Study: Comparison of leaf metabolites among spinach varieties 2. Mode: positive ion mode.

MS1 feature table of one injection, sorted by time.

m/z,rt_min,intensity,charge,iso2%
374.145,19.68,4.6e4,-,-
1141.322,19.75,1.7e5,1,17
793.632,20.03,4.1e4,-,-
793.523,20.06,5.0e4,-,-
906.632,20.06,5.0e4,-,-
906.381,20.06,4.5e4,-,-
714.170,20.06,4.2e4,2,-
614.239,20.06,4.1e4,-,-
691.016,20.06,4.1e4,-,-
235.181,20.09,1.1e5,-,-
649.336,20.09,5.0e4,-,-
714.571,20.09,5.0e4,-,-
649.520,20.09,4.6e4,-,-
614.248,20.09,4.5e4,-,-
379.039,20.09,3.9e4,-,-
714.370,20.12,4.7e4,-,-
714.270,20.12,4.4e4,-,-
649.428,20.12,4.2e4,-,-
649.702,20.12,3.9e4,-,-
380.033,20.18,7.5e4,-,-
773.213,20.21,1.6e5,1,-
235.181,20.24,1.2e5,-,-
589.192,20.31,6.0e4,-,-
803.223,20.34,2.7e6,1,8
401.612,20.34,9.4e4,-,-
235.181,20.41,1.3e5,-,-
691.027,20.41,4.4e4,-,-
614.255,20.44,4.3e4,-,-
593.245,20.48,5.1e4,1,-
607.203,20.48,4.3e4,-,-
1141.322,20.54,8.2e4,1,-
691.041,20.61,4.3e4,-,-
614.242,20.67,4.1e4,-,-
445.135,20.67,3.8e4,-,-
751.244,20.71,1.4e5,1,-
607.203,20.71,8.6e4,1,-
1118.720,20.77,6.2e4,-,-
614.217,20.80,3.8e4,-,-
691.039,20.93,4.4e4,-,-
681.260,20.96,1.5e5,1,-
519.208,20.96,8.3e4,1,-
698.287,20.96,7.2e4,1,-
691.022,20.96,4.4e4,-,-
935.243,21.03,1.8e5,1,18
614.260,21.03,4.1e4,-,-
965.254,21.19,3.2e5,1,17
935.243,21.29,3.2e5,1,13
403.216,21.29,1.2e5,2,-
451.218,21.29,6.8e4,-,-
468.245,21.29,3.9e4,-,-
691.034,21.32,4.7e4,-,-
614.254,21.35,4.1e4,-,-
540.947,21.42,6.1e4,-,-
235.181,21.52,1.3e5,1,-
965.253,21.55,1.6e6,1,14
482.627,21.55,6.9e4,-,-
837.245,21.59,1.2e5,1,-
235.181,21.62,1.4e5,1,-
969.426,21.62,1.1e5,2,-
671.182,21.62,9.1e4,-,-
969.174,21.62,7.1e4,2,-
968.924,21.62,4.3e4,-,-
649.234,21.68,6.7e4,-,-
958.422,21.68,6.6e4,2,-
958.670,21.68,6.6e4,-,-
552.819,21.68,4.3e4,-,-
540.613,21.78,1.0e5,-,-
235.181,21.81,1.3e5,1,-
691.029,21.81,4.2e4,-,-
926.412,21.84,7.7e4,2,-
926.160,21.84,6.7e4,2,-
614.252,21.84,3.8e4,-,-
949.259,21.87,1.9e5,1,-
590.244,21.91,7.6e4,-,-
681.260,21.94,8.7e4,-,-
458.203,21.94,6.8e4,-,-
614.226,21.94,5.0e4,-,-
691.006,21.94,4.5e4,-,-
519.208,21.94,4.2e4,-,-
698.286,21.94,4.0e4,-,-
789.717,21.94,3.9e4,-,-
979.271,21.97,4.5e5,1,17
463.306,21.97,1.1e5,-,-
552.809,21.97,4.0e4,-,-
481.317,22.00,2.9e5,1,-
445.295,22.00,1.4e5,-,-
614.241,22.07,4.8e4,-,-
789.731,22.07,4.1e4,-,-
949.260,22.10,3.4e5,1,17
691.018,22.10,4.9e4,-,-
614.256,22.24,4.5e4,-,-
235.181,22.27,1.3e5,1,-
979.269,22.30,2.2e6,1,15
489.635,22.30,1.0e5,2,-
614.231,22.30,4.4e4,-,-
691.007,22.30,4.4e4,-,-
996.295,22.30,4.3e4,1,-
415.216,22.37,1.6e5,-,-
235.181,22.40,1.3e5,-,-
841.350,22.43,2.2e5,1,-
